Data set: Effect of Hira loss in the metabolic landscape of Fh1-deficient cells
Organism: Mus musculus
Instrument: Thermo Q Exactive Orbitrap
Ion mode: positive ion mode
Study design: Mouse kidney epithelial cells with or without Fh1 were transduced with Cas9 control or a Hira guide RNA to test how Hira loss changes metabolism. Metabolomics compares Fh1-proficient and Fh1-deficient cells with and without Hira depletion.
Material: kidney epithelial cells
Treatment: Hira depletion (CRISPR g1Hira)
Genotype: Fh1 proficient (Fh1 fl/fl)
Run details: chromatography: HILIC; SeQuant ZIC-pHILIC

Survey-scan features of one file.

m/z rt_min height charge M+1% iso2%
156.070 10.14 8.0e5 - - -
158.154 10.14 5.1e5 - - -
635.272 10.14 5.0e5 - - -
336.147 10.14 4.6e5 - - -
98.983 10.14 4.5e5 - - -
212.131 10.14 3.7e5 - - -
230.140 10.14 3.5e5 - - -
458.248 10.14 3.5e5 - - -
193.133 10.14 3.5e5 - - -
105.794 10.14 3.1e5 - - -
271.143 10.14 3.0e5 - - -
344.227 10.14 3.0e5 - - -
382.200 10.16 1.8e6 - - -
405.171 10.16 1.0e6 - - -
212.075 10.16 6.7e5 - - -
610.183 10.16 4.2e5 - - -
245.149 10.16 4.0e5 - - -
275.103 10.16 3.8e5 - - -
394.188 10.16 3.5e5 - - -
150.058 10.16 3.4e5 - - -
343.163 10.17 9.5e5 1 14 -
350.120 10.17 5.4e5 - - -
399.143 10.17 4.9e5 - - -
657.254 10.17 4.1e5 - - -
84.064 10.17 3.3e5 - - -
459.122 10.17 2.8e5 - - -
388.253 10.17 2.8e5 - - -
172.097 10.17 2.7e5 - - -
218.102 10.17 2.3e5 - - -
634.269 10.19 1.7e6 - - -
241.154 10.19 9.2e5 - - -
88.112 10.19 5.8e5 - - -
141.066 10.19 5.3e5 - - -
200.172 10.19 3.4e5 - - -
102.091 10.19 3.2e5 - - -
250.051 10.21 2.6e6 - - -
146.980 10.21 2.3e6 - - -
194.117 10.21 2.2e6 - - -
136.589 10.21 1.9e6 - - -
157.074 10.21 1.8e6 - - -
317.137 10.21 1.4e6 - - -
187.107 10.21 1.3e6 - - -
156.083 10.21 1.2e6 - - -
165.113 10.21 1.1e6 - - -
74.096 10.21 1.1e6 - - -
239.138 10.21 1.0e6 - - -
251.185 10.21 9.7e5 - - -
168.069 10.21 9.6e5 - - -
329.148 10.21 8.9e5 - - -
252.996 10.21 8.3e5 - - -
156.070 10.21 8.2e5 - - -
156.082 10.21 8.2e5 - - -
156.071 10.21 7.7e5 - - -
177.054 10.21 7.0e5 - - -
346.031 10.21 6.9e5 - - -
170.092 10.21 6.6e5 - - -
231.133 10.21 6.4e5 - - -
305.251 10.21 6.3e5 - - -
171.149 10.21 6.3e5 - - -
279.159 10.21 6.3e5 - - -
98.984 10.21 6.2e5 - - -
111.074 10.21 5.9e5 - - -
144.065 10.21 5.4e5 - - -
198.123 10.21 5.4e5 - - -
142.086 10.21 5.1e5 - - -
235.634 10.21 4.9e5 - - -
156.138 10.21 4.8e5 - - -
174.992 10.21 4.5e5 - - -
136.087 10.21 4.3e5 - - -
151.086 10.21 4.2e5 - - -
406.202 10.21 3.8e5 - - -
296.115 10.21 3.7e5 - - -
149.071 10.21 3.7e5 - - -
168.113 10.21 3.5e5 - - -
188.175 10.21 3.5e5 - - -
180.102 10.21 2.9e5 - - -
88.039 10.23 2.1e6 - - -
244.165 10.23 7.1e5 - - -
276.195 10.23 6.5e5 - - -
344.034 10.23 5.0e5 - - -
82.052 10.23 4.8e5 - - -
217.107 10.23 4.1e5 - - -
183.078 10.23 3.1e5 - - -
272.171 10.25 1.8e6 - - -
541.160 10.25 1.3e6 - - -
323.174 10.25 1.1e6 - - -
455.252 10.25 5.2e5 - - -
395.160 10.25 4.7e5 - - -
204.134 10.25 4.4e5 - - -
338.182 10.25 4.2e5 - - -
554.732 10.25 4.0e5 - - -
383.204 10.25 3.2e5 - - -
403.131 10.25 3.0e5 - - -
176.092 10.25 2.8e5 - - -
138.066 10.25 2.6e5 - - -
212.128 10.27 8.2e5 - - -
212.061 10.27 6.1e5 - - -
141.113 10.27 5.1e5 - - -
332.998 10.27 4.8e5 - - -
212.013 10.27 4.7e5 - - -
